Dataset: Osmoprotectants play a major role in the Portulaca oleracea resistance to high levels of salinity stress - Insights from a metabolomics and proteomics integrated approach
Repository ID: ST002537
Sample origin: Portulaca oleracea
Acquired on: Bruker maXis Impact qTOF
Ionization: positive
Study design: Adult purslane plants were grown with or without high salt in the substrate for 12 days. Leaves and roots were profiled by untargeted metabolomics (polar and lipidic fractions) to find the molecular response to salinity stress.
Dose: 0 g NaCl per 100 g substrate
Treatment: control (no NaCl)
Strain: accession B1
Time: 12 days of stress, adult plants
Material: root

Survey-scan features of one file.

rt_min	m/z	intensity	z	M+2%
16.59	715.6	1.5e3	-	-
16.59	844.7	1.4e3	-	-
16.60	482.4	8.6e2	-	-
16.61	719.8	8.7e2	-	-
16.62	700.8	1.3e3	-	-
16.62	886.8	1.0e3	1	-
16.62	751.5	8.7e2	-	-
16.62	470.3	8.2e2	-	-
16.62	923.0	1.0e3	-	-
16.66	788.7	1.6e3	-	-
16.67	781.1	8.6e2	-	-
16.67	693.5	8.5e2	-	-
16.67	301.1	1.2e3	-	-
16.67	369.3	1.1e3	-	-
16.68	810.7	1.2e3	-	-
16.69	419.3	1.8e3	-	-
16.69	810.1	9.0e2	-	-
16.70	307.2	2.1e3	-	-
16.71	804.7	1.6e3	-	-
16.71	810.7	1.4e3	-	-
16.71	710.7	1.2e3	1	-
16.71	784.8	9.4e2	-	-
16.72	855.7	1.2e3	-	-
16.72	482.4	8.3e2	-	-
16.72	758.9	9.3e2	-	-
16.72	846.8	8.4e2	-	-
16.73	787.7	2.3e3	-	-
16.73	285.0	1.7e3	-	-
16.74	855.7	1.5e3	-	-
16.74	898.8	1.1e3	-	-
16.74	433.3	9.1e2	-	-
16.74	430.2	9.0e2	-	-
16.74	805.7	8.6e2	-	-
16.75	817.7	8.9e2	-	-
16.76	664.5	1.2e3	-	-
16.76	362.9	1.0e3	-	-
16.77	327.2	9.5e2	-	-
16.77	491.8	8.6e2	-	-
16.77	896.6	9.0e2	-	-
16.78	871.7	2.5e3	1	-
16.78	409.4	1.3e3	-	-
16.80	369.3	1.3e3	-	-
16.80	897.7	1.1e3	-	-
16.80	301.0	1.1e3	-	-
16.82	294.9	2.1e3	-	-
16.82	777.9	9.6e2	-	-
16.82	307.2	2.2e3	1	-
16.82	327.2	1.1e3	-	-
16.83	851.8	1.3e3	-	-
16.83	809.6	9.5e2	-	-
16.83	505.8	8.8e2	-	-
16.84	306.9	1.1e3	-	-
16.84	356.9	9.9e2	-	-
16.84	739.5	9.0e2	-	-
16.85	838.6	8.8e2	-	-
16.85	700.8	8.8e2	-	-
16.86	836.8	1.4e3	-	-
16.87	810.7	1.9e3	-	-
16.88	294.9	1.9e3	-	-
16.88	700.6	9.0e2	-	-
16.89	880.7	2.1e3	1	-
16.89	811.8	1.6e3	-	-
16.89	327.2	1.1e3	-	-
16.90	815.7	9.5e2	-	-
16.90	720.2	9.2e2	-	-
16.92	817.3	8.2e2	-	-
16.93	897.7	1.9e3	1	-
16.93	362.9	1.2e3	-	-
16.94	923.0	9.4e2	-	-
16.94	368.4	8.4e2	-	-
16.96	327.2	1.0e3	-	-
16.97	778.2	9.6e2	-	-
16.97	681.5	8.9e2	-	-
16.97	824.8	8.9e2	-	-
16.97	984.2	8.6e2	-	-
16.98	294.9	2.2e3	-	-
16.98	810.7	2.1e3	-	-
16.99	300.9	1.1e3	-	-
16.99	489.8	9.5e2	-	-
17.00	831.7	1.4e3	-	-
17.00	758.9	1.0e3	-	-
17.00	379.0	9.0e2	-	-
17.01	369.3	1.6e3	-	-
17.01	458.3	9.4e2	-	-
17.02	759.2	1.1e3	-	-
17.02	327.1	1.1e3	-	-
17.02	719.8	8.8e2	-	-
17.03	867.6	9.8e2	-	-
17.03	297.2	8.2e2	-	-
17.06	897.1	9.5e2	-	-
17.06	441.3	8.6e2	-	-
17.07	751.5	8.2e2	-	-
17.07	810.7	1.5e3	-	-
17.07	531.8	8.3e2	-	-
17.07	1042.2	8.2e2	-	-
17.08	824.8	1.0e3	-	-
17.08	362.9	9.6e2	-	-
17.08	858.7	8.4e2	-	-
17.10	836.7	2.3e3	1	-
17.10	855.6	8.7e2	-	-
17.11	327.2	1.5e3	-	-
17.11	293.2	1.4e3	-	-
17.11	780.6	9.7e2	-	-
17.12	816.9	9.6e2	-	-
17.12	301.1	9.2e2	-	-
17.13	836.8	2.1e3	-	-
17.13	1222.0	1.6e3	-	-
17.13	362.9	1.0e3	-	-
17.14	700.8	9.6e2	-	-
17.14	720.2	9.5e2	-	-
17.14	297.2	8.6e2	-	-
17.14	839.1	8.5e2	-	-
17.15	897.7	9.8e2	-	-
17.15	815.7	9.4e2	-	-
17.16	857.7	1.1e3	-	-
17.16	301.1	9.5e2	-	-
17.16	838.6	8.6e2	-	-
17.17	922.7	2.3e3	-	-
17.17	758.5	8.4e2	-	-
17.17	841.7	8.8e2	-	-
17.18	356.9	1.3e3	-	-
17.18	780.5	1.0e3	-	-
17.19	468.4	8.2e2	-	-
17.20	923.7	1.2e3	-	-
17.20	897.7	8.6e2	1	-
17.21	905.7	2.1e3	1	-
17.21	301.1	9.9e2	-	-
17.21	522.6	9.8e2	-	-
17.21	722.5	8.4e2	-	-
17.22	808.7	8.9e2	-	-
17.23	824.8	1.6e3	-	-
17.24	836.7	1.6e3	-	-
17.25	461.4	1.1e3	-	-
17.25	339.3	9.3e2	-	-
17.25	923.0	8.8e2	-	-
17.27	883.7	1.1e3	-	-
17.27	751.5	8.3e2	-	-
17.28	797.2	9.1e2	-	-
17.29	362.9	1.2e3	-	-
17.30	294.9	2.3e3	-	-
17.30	868.1	9.1e2	-	-
17.30	479.2	9.1e2	-	-
17.31	897.1	9.6e2	-	-
17.32	863.8	1.3e3	1	-
17.32	926.8	1.0e3	-	-
17.32	344.2	9.9e2	-	-
17.32	838.6	8.8e2	-	-
17.32	825.8	1.0e3	-	-
17.32	361.0	9.9e2	-	-
17.32	874.9	9.8e2	-	-
17.32	839.1	9.3e2	-	-
17.33	810.7	1.1e3	-	-
17.33	700.5	9.0e2	-	-
17.34	301.1	9.0e2	-	-
17.34	623.0	8.2e2	-	-
17.35	457.2	1.6e3	-	-
17.36	299.2	8.2e2	-	-
17.36	875.8	1.0e3	-	-
17.37	862.8	2.0e3	-	-
17.38	457.3	2.3e3	-	-
17.38	327.2	1.3e3	-	-
17.38	409.4	1.1e3	-	-
17.39	1013.2	9.1e2	-	-
17.39	491.8	8.5e2	-	-
17.40	307.2	1.9e3	-	-
17.41	797.6	8.4e2	-	-
17.41	681.5	8.9e2	-	-
17.42	923.0	1.0e3	-	-
17.42	808.7	8.4e2	-	-
17.43	925.7	9.6e2	-	-
17.44	327.2	1.3e3	-	-
17.44	339.3	1.2e3	-	-
17.44	888.8	1.0e3	-	-
17.44	869.7	9.5e2	-	-
17.45	722.5	8.2e2	-	-
17.46	824.8	2.6e3	-	-
17.46	361.0	1.2e3	-	-
17.46	345.1	1.5e3	-	-
17.46	362.9	1.1e3	-	-
17.46	388.1	8.3e2	-	-
17.47	307.2	2.5e3	-	-
17.47	816.9	1.1e3	-	-
17.47	397.3	1.0e3	-	-
17.49	923.0	1.1e3	-	-
17.49	809.6	1.1e3	-	-
17.49	441.3	9.1e2	-	-
17.50	1042.2	9.2e2	-	-
17.51	855.7	9.2e2	-	-
17.51	896.6	9.5e2	-	-
17.51	369.3	9.5e2	-	-
17.51	438.4	8.8e2	-	-
17.52	301.1	8.9e2	-	-
17.53	926.8	1.4e3	-	-
17.53	550.6	9.4e2	-	-
17.54	307.1	1.6e3	-	-
17.55	838.6	1.1e3	-	-
17.55	836.8	9.3e2	-	-
17.55	739.5	8.6e2	-	-
17.56	845.7	1.5e3	-	-
17.56	513.8	1.2e3	-	-
17.56	955.2	1.1e3	-	-
17.56	531.8	9.4e2	-	-
17.56	489.8	1.4e3	-	-
17.56	327.1	1.2e3	-	-
17.56	923.0	1.0e3	-	-
17.56	369.3	9.4e2	-	-
17.56	722.5	8.8e2	-	-
17.57	897.7	1.3e3	-	-
17.57	810.7	1.0e3	-	-
17.57	751.5	8.9e2	-	-
17.58	926.8	1.5e3	1	-
17.58	308.2	8.7e2	-	-
17.58	777.9	8.7e2	-	-
17.58	857.7	8.7e2	-	-
17.59	874.9	8.2e2	-	-
17.60	306.1	2.3e3	-	-
17.60	874.7	1.0e3	-	-
17.60	829.7	9.6e2	-	-
17.60	836.7	9.3e2	-	-
17.61	293.2	1.5e3	-	-
17.61	301.1	1.0e3	-	-
17.61	848.8	1.0e3	-	-
17.62	327.1	1.2e3	-	-
17.62	846.7	1.1e3	-	-
17.62	758.9	1.1e3	-	-
17.63	926.8	1.2e3	-	-
17.63	839.1	9.4e2	-	-
17.64	900.8	1.3e3	-	-
17.64	759.2	1.1e3	-	-
17.64	781.1	9.7e2	-	-
17.64	826.8	9.4e2	-	-
17.64	897.1	9.1e2	-	-
17.64	531.8	8.2e2	-	-
17.66	873.7	1.2e3	-	-
17.66	397.4	9.2e2	-	-
17.66	855.7	2.3e3	1	-
17.66	810.8	9.4e2	-	-
17.67	855.9	8.9e2	-	-
17.68	409.4	1.1e3	-	-
17.68	815.7	1.0e3	-	-
17.68	549.4	1.0e3	-	-
17.68	836.8	8.8e2	-	-
17.69	367.1	1.2e3	-	-
17.70	954.7	1.0e3	-	-
17.70	700.8	1.0e3	-	-
17.71	983.7	9.4e2	-	-
17.71	377.3	8.2e2	-	-
17.71	831.7	1.4e3	1	-
17.71	883.8	8.8e2	-	-
17.73	810.8	1.4e3	1	-
17.73	923.0	1.1e3	-	-
17.74	409.4	1.1e3	-	-
17.75	368.4	9.4e2	-	-
17.75	809.6	9.1e2	-	-
17.76	293.2	1.5e3	-	-
17.76	327.2	1.2e3	-	-
17.76	479.2	8.8e2	-	-
17.76	882.8	1.9e3	-	-
17.76	914.8	1.2e3	-	-
17.77	409.4	1.7e3	-	-
17.78	294.9	2.0e3	-	-
17.78	780.6	9.8e2	-	-
17.79	883.7	1.0e3	-	-
17.79	836.7	9.2e2	1	-
17.79	505.8	8.7e2	-	-
17.80	815.7	1.2e3	-	-
17.80	867.6	9.0e2	-	-
17.81	810.8	2.1e3	-	-
17.81	839.7	9.1e2	-	-
17.81	955.2	8.8e2	-	-
17.81	923.0	9.6e2	-	-
17.81	397.3	9.0e2	-	-
17.82	908.8	1.1e3	-	-
17.82	874.9	9.6e2	-	-
17.82	778.2	9.2e2	-	-
17.82	984.2	8.6e2	-	-
17.83	811.8	1.1e3	-	-
17.83	797.6	1.0e3	-	-
17.83	777.9	8.8e2	-	-
17.84	409.4	1.6e3	-	-
17.84	430.2	8.8e2	-	-
17.84	417.3	8.3e2	-	-
17.85	327.2	1.2e3	-	-
17.85	700.8	9.5e2	-	-
17.85	781.0	9.1e2	-	-
17.86	307.2	2.2e3	-	-
17.86	293.2	1.8e3	-	-
17.86	362.9	1.3e3	-	-
17.86	811.8	1.1e3	-	-
17.86	874.8	1.0e3	-	-
17.86	549.4	1.0e3	-	-
17.86	654.3	8.8e2	-	-
17.86	1012.7	8.8e2	-	-
17.86	894.3	8.3e2	-	-
17.88	722.5	9.2e2	-	-
17.88	845.7	8.4e2	1	-
17.90	907.8	1.4e3	-	-
17.91	809.6	1.0e3	-	-
17.91	526.4	8.9e2	-	-
17.91	923.7	2.1e3	-	-
17.91	369.3	1.3e3	-	-
17.91	751.5	8.7e2	-	-
17.92	838.8	1.3e3	1	-
17.92	301.1	1.2e3	-	-
17.92	839.1	8.6e2	-	-
17.92	925.7	8.2e2	-	-
17.92	378.9	8.2e2	-	-
17.93	882.7	1.6e3	-	-
17.93	838.6	1.1e3	1	-
17.94	461.4	1.1e3	-	-
17.94	441.3	1.0e3	-	-
17.95	904.8	1.1e3	-	-
17.96	409.4	1.3e3	-	-
17.96	327.2	1.2e3	-	-
17.96	470.3	1.0e3	-	-
17.96	549.4	1.0e3	-	-
17.96	664.5	9.4e2	-	-
17.96	297.2	8.8e2	-	-
17.97	294.9	2.3e3	-	-
17.97	522.6	9.8e2	-	-
17.97	874.6	9.0e2	-	-
17.97	1013.2	8.6e2	-	-
17.97	739.9	8.2e2	-	-
17.97	983.7	8.2e2	-	-
17.98	289.2	2.1e3	-	-
17.98	810.7	8.4e2	-	-
17.98	926.2	8.3e2	-	-
17.99	362.9	1.2e3	-	-
17.99	836.7	1.1e3	-	-
18.00	924.7	1.4e3	-	-
18.00	897.1	1.1e3	-	-
18.00	489.8	8.3e2	-	-
18.01	429.2	2.6e3	-	-
18.01	436.3	1.4e3	-	-
18.01	896.6	8.5e2	-	-
18.01	816.9	8.2e2	-	-
18.02	903.8	2.6e3	-	-
18.02	794.8	1.1e3	-	-
18.03	393.3	1.4e3	-	-
18.04	778.2	9.5e2	-	-
18.05	362.9	1.4e3	-	-
18.05	531.8	1.1e3	-	-
18.05	308.2	9.3e2	-	-
18.06	307.2	2.1e3	-	-
18.06	923.0	1.6e3	-	-
18.06	438.4	8.5e2	-	-
18.06	810.1	9.5e2	-	-
18.06	859.7	8.8e2	-	-
18.07	295.0	2.0e3	-	-
18.07	397.4	1.2e3	-	-
18.07	720.2	9.5e2	-	-
18.07	780.6	9.2e2	-	-
18.08	864.8	1.2e3	-	-
18.08	301.1	1.1e3	-	-
18.08	955.2	8.8e2	-	-
18.08	815.7	8.2e2	-	-
18.09	925.7	9.8e2	-	-
18.10	984.2	1.1e3	-	-
18.10	388.2	8.6e2	-	-
18.10	855.7	8.4e2	-	-
18.11	327.2	1.5e3	-	-
18.11	285.0	1.3e3	-	-
18.11	453.8	9.2e2	-	-
18.11	759.2	8.5e2	-	-
18.11	867.6	8.2e2	-	-
18.11	307.2	2.0e3	-	-
18.11	344.2	8.6e2	-	-
18.12	409.3	1.1e3	-	-
18.12	877.8	9.8e2	-	-
18.13	457.3	2.2e3	-	-
18.14	809.6	8.2e2	-	-
18.15	719.8	9.2e2	-	-
18.15	852.8	8.4e2	-	-
18.15	1071.3	8.3e2	-	-
18.16	486.3	9.0e2	-	-
18.16	424.9	9.0e2	-	-
18.16	897.7	1.0e3	-	-
18.16	409.4	1.0e3	-	-
18.17	362.9	1.2e3	-	-
18.17	473.8	9.3e2	-	-
18.17	322.9	9.3e2	-	-
18.18	430.9	1.2e3	-	-
18.18	587.4	1.2e3	-	-
18.18	327.2	1.0e3	-	-
18.20	293.2	1.3e3	-	-
18.21	960.0	8.6e2	-	-
18.21	310.9	2.0e3	-	-
18.21	513.8	8.5e2	-	-
18.22	294.9	2.2e3	-	-
18.22	381.3	9.9e2	-	-
18.23	301.1	1.2e3	-	-
18.26	300.9	1.8e3	-	-
18.26	928.8	8.4e2	-	-
18.26	378.9	1.0e3	-	-
18.27	300.9	1.9e3	-	-
18.28	327.2	1.9e3	-	-
18.28	368.9	8.8e2	-	-
18.29	323.1	2.3e3	-	-
18.31	424.9	9.1e2	-	-
18.31	495.8	9.1e2	-	-
